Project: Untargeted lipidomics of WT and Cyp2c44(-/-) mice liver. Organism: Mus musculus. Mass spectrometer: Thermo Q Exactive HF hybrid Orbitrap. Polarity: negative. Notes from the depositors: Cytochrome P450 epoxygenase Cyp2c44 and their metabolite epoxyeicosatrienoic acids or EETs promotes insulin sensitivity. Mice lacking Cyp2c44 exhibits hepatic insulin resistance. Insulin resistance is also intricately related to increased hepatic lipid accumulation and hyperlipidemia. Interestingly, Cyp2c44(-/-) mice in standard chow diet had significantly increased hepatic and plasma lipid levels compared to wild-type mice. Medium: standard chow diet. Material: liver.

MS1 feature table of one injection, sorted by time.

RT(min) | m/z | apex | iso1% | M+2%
8.21 | 214.3872 | 4.9e5 | - | -
8.21 | 1516.0386 | 4.9e5 | 93 | -
8.21 | 214.6314 | 3.9e5 | - | -
8.21 | 1492.0378 | 3.3e5 | 83 | -
8.21 | 220.8843 | 3.2e5 | - | -
8.21 | 535.5104 | 2.8e5 | 48 | -
8.21 | 214.6379 | 2.4e5 | - | -
8.21 | 220.8911 | 2.2e5 | - | -
8.21 | 319.2283 | 2.1e5 | - | -
8.21 | 606.5554 | 2.0e5 | - | -
8.21 | 221.1351 | 1.6e5 | - | -
8.21 | 701.5360 | 1.4e5 | - | -
8.21 | 566.5239 | 1.2e5 | - | -
8.21 | 925.5073 | 1.1e5 | - | -
8.23 | 769.5045 | 1.2e6 | 53 | -
8.23 | 295.2284 | 1.0e6 | 20 | -
8.23 | 675.5206 | 8.8e5 | - | -
8.23 | 1518.0530 | 7.7e5 | 83 | 33
8.23 | 206.6409 | 6.1e5 | - | -
8.23 | 894.5453 | 5.0e5 | 64 | -
8.23 | 816.5319 | 4.9e5 | - | -
8.23 | 695.4669 | 4.2e5 | 47 | -
8.23 | 623.5613 | 4.0e5 | 39 | -
8.23 | 851.3157 | 3.5e5 | - | -
8.23 | 677.6076 | 3.1e5 | - | -
8.23 | 902.5897 | 2.5e5 | - | -
8.23 | 1585.1142 | 1.8e5 | - | -
8.23 | 633.5808 | 1.7e5 | - | -
8.23 | 877.0430 | 1.7e5 | - | -
8.23 | 691.6253 | 1.4e5 | - | -
8.23 | 691.6619 | 1.0e5 | - | -
8.23 | 883.0451 | 1.0e5 | - | -
8.25 | 1025.2540 | 1.3e6 | 90 | 91
8.25 | 814.5545 | 1.2e6 | - | -
8.25 | 733.4815 | 1.1e6 | 50 | -
8.25 | 822.5315 | 1.1e6 | - | -
8.25 | 619.5670 | 1.0e6 | 48 | -
8.25 | 796.5151 | 8.9e5 | - | -
8.25 | 909.5507 | 6.4e5 | 59 | -
8.25 | 621.5820 | 5.6e5 | 46 | -
8.25 | 866.5922 | 4.6e5 | - | -
8.25 | 439.4160 | 3.7e5 | 45 | -
8.25 | 300.9600 | 3.2e5 | - | -
8.25 | 686.4771 | 3.0e5 | - | -
8.25 | 239.0598 | 2.8e5 | - | -
8.25 | 663.5950 | 2.7e5 | 50 | -
8.25 | 637.5770 | 2.7e5 | 45 | -
8.25 | 860.5767 | 1.8e5 | - | -
8.25 | 766.5376 | 1.5e5 | - | -
8.25 | 930.5881 | 1.4e5 | - | -
8.25 | 751.6450 | 1.4e5 | - | -
8.25 | 1591.0832 | 1.3e5 | - | -
8.25 | 735.6519 | 1.0e5 | - | -
8.27 | 776.5193 | 3.1e5 | - | -
8.27 | 1589.0624 | 3.1e5 | - | -
8.27 | 313.0792 | 2.7e5 | - | -
8.27 | 585.3292 | 2.2e5 | - | -
8.28 | 773.5345 | 8.4e5 | - | -
8.28 | 918.5481 | 6.6e5 | 53 | -
8.28 | 212.6478 | 6.1e5 | - | -
8.28 | 840.5331 | 5.7e5 | 55 | -
8.28 | 212.8984 | 3.0e5 | - | -
8.28 | 742.5030 | 2.5e5 | - | -
8.28 | 212.7694 | 1.2e5 | - | -
8.30 | 549.5257 | 6.5e5 | 37 | -
8.32 | 212.6413 | 9.7e5 | 28 | -
8.32 | 212.8920 | 4.9e5 | - | -
8.32 | 844.4270 | 4.6e5 | - | -
8.34 | 902.5925 | 8.4e5 | 57 | -
8.34 | 820.5146 | 6.3e5 | 62 | -
8.34 | 1568.0713 | 5.9e5 | 102 | -
8.34 | 1542.0525 | 5.2e5 | 95 | -
8.34 | 579.5358 | 5.1e5 | 41 | -
8.34 | 1594.1017 | 4.0e5 | 90 | 74
8.36 | 771.5190 | 1.2e6 | 54 | -
8.36 | 763.5599 | 1.2e6 | - | -
8.36 | 885.5449 | 1.0e6 | - | -
8.36 | 602.4823 | 9.5e5 | - | -
8.36 | 758.4990 | 9.2e5 | 39 | -
8.36 | 838.5613 | 9.0e5 | 46 | -
8.36 | 750.5076 | 7.9e5 | 46 | -
8.36 | 840.5748 | 4.6e5 | 49 | -
8.36 | 677.6082 | 3.9e5 | 61 | -
8.36 | 836.5823 | 3.6e5 | - | -
8.36 | 824.5466 | 3.0e5 | - | -
8.36 | 607.5672 | 2.9e5 | 38 | -
8.36 | 633.5823 | 2.7e5 | - | -
8.36 | 920.5599 | 2.5e5 | - | -
8.36 | 619.5670 | 2.0e5 | - | -
8.36 | 439.4160 | 1.6e5 | - | -
8.36 | 453.4321 | 1.4e5 | - | -
8.36 | 765.5733 | 1.4e5 | - | -
8.36 | 725.4969 | 1.3e5 | - | -
8.36 | 846.4224 | 1.2e5 | - | -
8.36 | 551.5402 | 1.0e5 | - | -
8.38 | 894.5470 | 5.8e5 | 50 | -
8.38 | 832.5105 | 4.2e5 | - | -
8.38 | 213.1502 | 1.8e5 | - | -
8.38 | 870.5866 | 1.7e5 | - | -
8.38 | 563.5413 | 1.7e5 | - | -
8.38 | 213.3954 | 1.2e5 | - | -
8.40 | 206.6411 | 9.5e5 | 14 | -
8.40 | 206.6474 | 6.7e5 | - | -
8.40 | 206.8918 | 4.6e5 | - | -
8.40 | 826.1354 | 3.8e5 | 48 | -
8.40 | 206.8981 | 3.4e5 | - | -
8.40 | 766.5371 | 2.5e5 | - | -
8.40 | 593.5519 | 1.1e5 | - | -
8.42 | 816.5314 | 5.1e5 | - | -
8.42 | 1101.2709 | 3.6e5 | - | -
8.42 | 239.0599 | 1.4e5 | - | -
8.42 | 897.5513 | 1.2e5 | - | -
8.42 | 1533.0828 | 1.1e5 | - | -
8.44 | 1570.0863 | 1.3e6 | 103 | 59
8.44 | 818.5355 | 1.2e6 | 51 | -
8.44 | 740.5474 | 1.2e6 | 38 | -
8.44 | 1584.1225 | 1.1e6 | 95 | -
8.44 | 834.5646 | 5.9e5 | - | -
8.44 | 1494.0561 | 5.7e5 | 76 | 37
8.44 | 832.5487 | 2.5e5 | - | -
8.44 | 1582.0879 | 1.7e5 | - | -
8.44 | 649.6136 | 1.5e5 | - | -
8.44 | 928.6084 | 1.2e5 | - | -
8.46 | 1552.0387 | 5.3e5 | - | -
8.46 | 1534.1082 | 3.2e5 | - | -
8.46 | 862.5959 | 1.8e5 | - | -
8.46 | 763.4468 | 1.6e5 | - | -
8.46 | 762.4032 | 1.5e5 | - | -
8.48 | 200.6412 | 7.1e5 | - | -
8.48 | 200.6471 | 4.4e5 | - | -
8.48 | 792.5326 | 4.1e5 | - | -
8.48 | 848.5435 | 3.9e5 | - | -
8.48 | 1505.1338 | 3.5e5 | 88 | -
8.48 | 200.8919 | 3.4e5 | - | -
8.48 | 870.5483 | 3.1e5 | - | -
8.48 | 200.8979 | 2.0e5 | - | -
8.48 | 685.4815 | 1.9e5 | - | -
8.48 | 1465.0759 | 1.6e5 | 83 | 77
8.48 | 762.6399 | 9.7e4 | - | -
8.50 | 580.4945 | 7.6e5 | 39 | -
8.50 | 794.5350 | 6.6e5 | 46 | -
8.50 | 1594.1016 | 1.7e5 | - | -
8.52 | 742.5406 | 1.4e5 | - | -
8.52 | 758.2979 | 1.3e5 | - | -
8.52 | 768.7842 | 1.2e5 | - | -
8.54 | 1526.0230 | 1.3e6 | 93 | 108
8.54 | 221.3883 | 8.3e5 | - | -
8.54 | 1553.0425 | 5.8e5 | 66 | 43
8.54 | 221.3952 | 5.0e5 | - | -
8.54 | 221.6391 | 4.2e5 | - | -
8.54 | 221.6460 | 2.4e5 | - | -
8.54 | 712.4928 | 1.5e5 | - | -
8.54 | 770.5343 | 1.4e5 | - | -
8.55 | 1523.0861 | 1.0e6 | 43 | -
8.55 | 1496.0712 | 5.9e5 | - | -
8.55 | 720.4985 | 3.4e5 | 49 | -
8.55 | 726.5075 | 1.7e5 | - | -
8.55 | 1578.0630 | 1.2e5 | 66 | -
8.57 | 1504.0369 | 1.3e6 | 78 | -
8.57 | 1478.0232 | 6.8e5 | 93 | -
8.57 | 1597.1033 | 3.1e5 | - | -
8.57 | 867.5958 | 1.0e5 | - | -
8.59 | 1572.1018 | 1.4e6 | 103 | 88
8.59 | 1598.1174 | 9.4e5 | 85 | -
8.59 | 838.5976 | 8.5e5 | 58 | -
8.59 | 904.6062 | 6.4e5 | 69 | -
8.59 | 202.6334 | 4.8e5 | - | -
8.59 | 202.6394 | 3.0e5 | - | -
8.59 | 868.5629 | 2.2e5 | 74 | -
8.59 | 946.5805 | 1.7e5 | - | -
8.61 | 824.5460 | 1.2e6 | - | -
8.61 | 873.5495 | 1.0e6 | - | -
8.61 | 591.5722 | 9.4e5 | 32 | 11
8.61 | 621.5820 | 8.4e5 | 49 | -
8.61 | 672.5236 | 8.2e5 | 40 | -
8.61 | 796.5519 | 5.9e5 | 45 | -
8.61 | 215.3885 | 5.2e5 | - | -
8.61 | 728.5258 | 5.2e5 | - | -
8.61 | 219.6488 | 4.3e5 | 17 | -
8.61 | 215.3950 | 3.1e5 | - | -
8.61 | 1581.1080 | 2.9e5 | 71 | -
8.61 | 219.6556 | 2.5e5 | - | -
8.61 | 219.8997 | 2.4e5 | - | -
8.61 | 202.8843 | 2.4e5 | - | -
8.61 | 202.8901 | 1.6e5 | - | -
8.61 | 219.9063 | 1.3e5 | - | -
8.61 | 874.6010 | 1.2e5 | - | -
8.63 | 1480.0388 | 1.2e6 | 99 | 81
8.63 | 1458.0454 | 8.6e5 | - | -
8.63 | 749.5814 | 8.5e5 | 43 | -
8.63 | 812.5808 | 7.8e5 | 47 | -
8.63 | 221.8920 | 4.4e5 | - | -
8.63 | 300.9650 | 3.9e5 | - | -
8.63 | 808.5489 | 2.8e5 | 49 | -
8.63 | 221.8989 | 2.7e5 | - | -
8.63 | 222.1429 | 2.2e5 | - | -
8.63 | 822.5669 | 1.9e5 | - | -
8.63 | 866.5945 | 1.8e5 | - | -
8.63 | 222.1494 | 1.4e5 | - | -
8.65 | 1486.0874 | 8.5e5 | 88 | -
